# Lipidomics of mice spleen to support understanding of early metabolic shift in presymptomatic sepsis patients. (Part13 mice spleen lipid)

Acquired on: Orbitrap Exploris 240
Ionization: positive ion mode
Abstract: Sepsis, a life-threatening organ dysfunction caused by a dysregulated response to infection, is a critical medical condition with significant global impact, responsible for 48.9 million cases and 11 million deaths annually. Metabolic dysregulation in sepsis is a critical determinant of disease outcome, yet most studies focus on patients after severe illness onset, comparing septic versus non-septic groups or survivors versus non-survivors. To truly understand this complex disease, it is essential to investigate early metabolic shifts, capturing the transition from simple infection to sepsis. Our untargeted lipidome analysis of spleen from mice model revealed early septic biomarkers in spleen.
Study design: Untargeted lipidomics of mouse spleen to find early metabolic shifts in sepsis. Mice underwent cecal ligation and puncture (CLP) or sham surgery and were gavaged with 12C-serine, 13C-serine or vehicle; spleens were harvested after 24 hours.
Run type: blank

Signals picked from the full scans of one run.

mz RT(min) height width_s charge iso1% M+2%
919.700 16.00 2.2e5 9 1 62 23
759.901 16.00 9.2e4 17 - - -
557.445 16.00 7.6e4 52 - - -
557.348 16.00 7.4e4 14 - - -
540.411 16.00 7.2e4 84 - - -
811.604 16.00 7.1e4 20 - - -
894.659 16.00 6.4e4 15 - - -
1072.294 16.00 6.3e4 21 - - -
927.806 16.00 6.2e4 10 - - -
1062.781 16.00 6.1e4 54 - - -
830.610 16.00 5.6e4 9 - - -
587.867 16.00 5.2e4 5 - - -
940.817 16.01 1.5e5 9 1 57 -
767.065 16.01 1.2e5 6 - - -
806.722 16.01 9.6e4 8 1 62 -
585.444 16.01 7.3e4 16 - - -
746.560 16.01 7.0e4 12 - - -
734.529 16.01 6.4e4 4 - - -
652.411 16.01 6.3e4 20 - - -
469.296 16.01 6.1e4 40 - - -
909.555 16.01 6.1e4 22 - - -
833.604 16.01 4.9e4 7 - - -
775.564 16.02 1.0e5 4 - - -
875.652 16.02 8.4e4 26 - - -
1216.387 16.02 7.2e4 3 - - -
623.804 16.02 6.2e4 50 - - -
701.860 16.03 7.4e4 15 - - -
760.227 16.03 6.3e4 17 - - -
1043.770 16.03 5.3e4 22 - - -
703.508 16.03 5.2e4 3 - - -
1392.400 16.04 2.2e5 3 1 104 88
1391.400 16.04 1.4e5 3 - - -
587.366 16.04 1.1e5 11 - - -
1217.389 16.04 1.0e5 4 1 86 -
636.980 16.04 7.3e4 18 - - -
309.227 16.04 6.2e4 162 - - -
832.739 16.04 5.3e4 4 - - -
757.555 16.04 5.0e4 6 - - -
789.638 16.05 1.2e5 7 1 53 -
666.001 16.05 6.8e4 38 - - -
722.738 16.05 5.7e4 7 - - -
220.039 16.05 5.4e4 10 - - -
402.358 16.05 4.9e4 21 - - -
895.333 16.06 5.8e4 4 - - -
665.461 16.06 5.5e4 20 - - -
559.424 16.06 5.1e4 10 - - -
773.657 16.07 1.2e5 3 - - -
774.667 16.07 1.0e5 5 - - -
684.203 16.08 6.3e4 17 - - -
499.816 16.08 6.1e4 3 - - -
847.822 16.08 5.9e4 5 - - -
485.388 16.08 5.5e4 11 - - -
851.789 16.08 5.5e4 8 - - -
568.348 16.08 5.1e4 17 - - -
222.112 16.08 5.0e4 19 - - -
810.755 16.10 1.1e5 17 1 51 -
894.810 16.10 9.5e4 7 - - -
920.912 16.10 8.2e4 6 1 89 -
865.528 16.10 4.7e4 3 - - -
364.342 16.10 4.7e4 6 - - -
780.573 16.11 7.4e4 6 - - -
653.407 16.11 6.1e4 10 - - -
794.723 16.12 1.7e5 8 1 59 -
799.678 16.12 1.1e5 8 - - -
850.784 16.12 8.1e4 9 - - -
746.561 16.12 7.6e4 14 - - -
950.876 16.12 6.2e4 5 1 67 -
875.986 16.12 5.8e4 11 - - -
815.653 16.12 5.0e4 4 - - -
1063.793 16.13 5.7e4 3 - - -
607.960 16.13 5.4e4 20 - - -
718.533 16.13 5.3e4 5 - - -
821.502 16.13 4.7e4 7 - - -
902.815 16.14 5.4e4 11 - - -
551.345 16.14 5.2e4 7 - - -
847.758 16.15 6.7e4 9 1 75 -
947.960 16.15 6.6e4 4 - - -
914.680 16.16 7.1e4 9 - - -
869.645 16.16 6.4e4 12 - - -
637.470 16.16 5.9e4 5 - - -
821.604 16.16 5.3e4 11 - - -
549.918 16.16 4.7e4 10 - - -
825.694 16.17 1.1e5 8 1 48 -
710.520 16.17 6.4e4 9 - - -
841.669 16.17 6.2e4 7 - - -
232.897 16.17 5.4e4 19 - - -
757.556 16.17 5.1e4 11 - - -
418.880 16.17 4.8e4 14 - - -
872.770 16.18 2.0e5 7 1 70 -
820.738 16.18 1.7e5 9 1 59 -
954.844 16.18 1.4e5 5 1 67 -
903.740 16.18 1.2e5 7 1 71 -
877.725 16.18 1.2e5 7 1 63 -
928.833 16.18 9.3e4 5 1 72 -
893.701 16.18 8.7e4 4 - - -
985.728 16.18 6.0e4 19 - - -
534.283 16.18 4.7e4 14 - - -
846.754 16.20 1.4e5 9 - - -
919.716 16.20 9.8e4 5 1 56 -
876.800 16.20 8.9e4 11 1 61 -
851.710 16.20 7.1e4 9 - - -
1292.405 16.21 7.3e4 3 - - -
891.647 16.21 5.9e4 5 - - -
701.599 16.21 5.9e4 15 - - -
865.528 16.21 4.9e4 9 - - -
903.819 16.21 4.7e4 6 - - -
787.677 16.22 2.1e5 8 1 61 -
839.789 16.22 1.1e5 11 - - -
832.607 16.22 8.4e4 7 - - -
780.781 16.22 6.4e4 4 - - -
1035.681 16.22 5.3e4 17 - - -
1466.419 16.23 1.6e5 3 1 127 -
1480.455 16.23 1.4e5 3 1 135 -
803.652 16.23 1.1e5 7 1 63 -
1465.417 16.23 9.6e4 4 - - -
736.753 16.23 8.9e4 7 1 66 -
666.002 16.23 7.5e4 9 - - -
705.521 16.23 6.1e4 11 - - -
565.855 16.23 5.7e4 17 - - -
425.364 16.23 5.7e4 30 - - -
1020.697 16.23 5.4e4 16 - - -
940.826 16.23 5.3e4 5 - - -
1100.813 16.23 5.2e4 3 2 184 -
1130.334 16.23 5.1e4 9 - - -
703.507 16.23 4.8e4 9 - - -
865.805 16.24 6.5e4 7 - - -
758.664 16.25 9.4e4 16 - - -
806.595 16.25 7.3e4 20 - - -
818.595 16.25 6.8e4 10 - - -
837.290 16.25 5.6e4 13 - - -
836.623 16.25 5.6e4 3 - - -
226.180 16.25 5.6e4 8 - - -
786.701 16.25 4.8e4 5 - - -
788.577 16.26 6.7e4 17 - - -
808.739 16.27 1.5e5 9 1 61 -
813.694 16.27 9.4e4 9 1 58 -
792.571 16.27 5.9e4 11 - - -
220.039 16.28 5.0e4 5 - - -
864.800 16.29 8.9e4 10 - - -
604.790 16.29 5.3e4 3 - - -
927.804 16.31 1.8e5 12 - - -
932.761 16.31 1.0e5 5 - - -
839.709 16.31 6.8e4 6 - - -
968.847 16.31 5.4e4 7 - - -
436.261 16.31 5.0e4 16 - - -
890.817 16.32 7.9e4 4 - - -
759.673 16.32 6.7e4 8 - - -
782.586 16.32 5.5e4 6 - - -
601.472 16.32 5.0e4 6 - - -
982.865 16.33 1.8e5 7 1 62 -
947.732 16.33 1.2e5 7 - - -
305.912 16.34 8.8e4 80 - - -
721.206 16.34 6.5e4 24 - - -
704.514 16.35 2.2e5 5 - - -
710.395 16.35 2.1e5 5 - - -
777.577 16.35 2.0e5 6 1 78 -
760.463 16.35 1.9e5 393 - - -
528.411 16.35 1.9e5 459 1 27 -
781.582 16.35 1.7e5 8 - - -
571.461 16.35 1.1e5 16 - - -
615.455 16.35 1.1e5 8 - - -
739.887 16.36 2.2e5 5 3 100 -
898.169 16.36 2.0e5 5 - - -
584.473 16.36 1.8e5 73 - - -
643.486 16.36 1.8e5 6 - - -
558.422 16.36 1.7e5 353 - - -
598.453 16.36 1.6e5 6 - - -
459.361 16.36 1.5e5 8 - - -
785.575 16.36 1.4e5 4 - - -
426.343 16.36 1.4e5 239 - - -
1013.747 16.36 1.3e5 6 - - -
682.180 16.36 1.2e5 8 - - -
636.479 16.36 1.1e5 7 - - -
797.929 16.36 1.1e5 12 - - -
806.257 16.36 9.9e4 5 - - -
287.200 16.36 9.8e4 8 - - -
701.524 16.37 2.3e5 5 - - -
614.484 16.37 2.3e5 31 - - -
440.358 16.37 2.2e5 456 - - -
892.711 16.37 2.1e5 3 - - -
716.437 16.37 2.1e5 6 - - -
533.280 16.37 2.1e5 8 - - -
724.038 16.37 2.0e5 6 - - -
772.567 16.37 2.0e5 5 - - -
570.546 16.37 1.9e5 4 - - -
744.452 16.37 1.9e5 7 - - -
672.526 16.37 1.6e5 7 - - -
1007.725 16.37 1.6e5 5 - - -
656.400 16.37 1.6e5 13 - - -
869.145 16.37 1.5e5 5 - - -
565.355 16.37 1.5e5 7 - - -
346.009 16.37 1.5e5 7 - - -
469.393 16.37 1.4e5 6 - - -
964.710 16.37 1.4e5 6 - - -
759.233 16.37 1.4e5 7 - - -
936.568 16.37 1.3e5 162 1 93 -
624.137 16.37 1.2e5 6 - - -
487.392 16.37 1.2e5 6 - - -
424.897 16.37 1.2e5 49 - - -
382.316 16.37 1.1e5 49 - - -
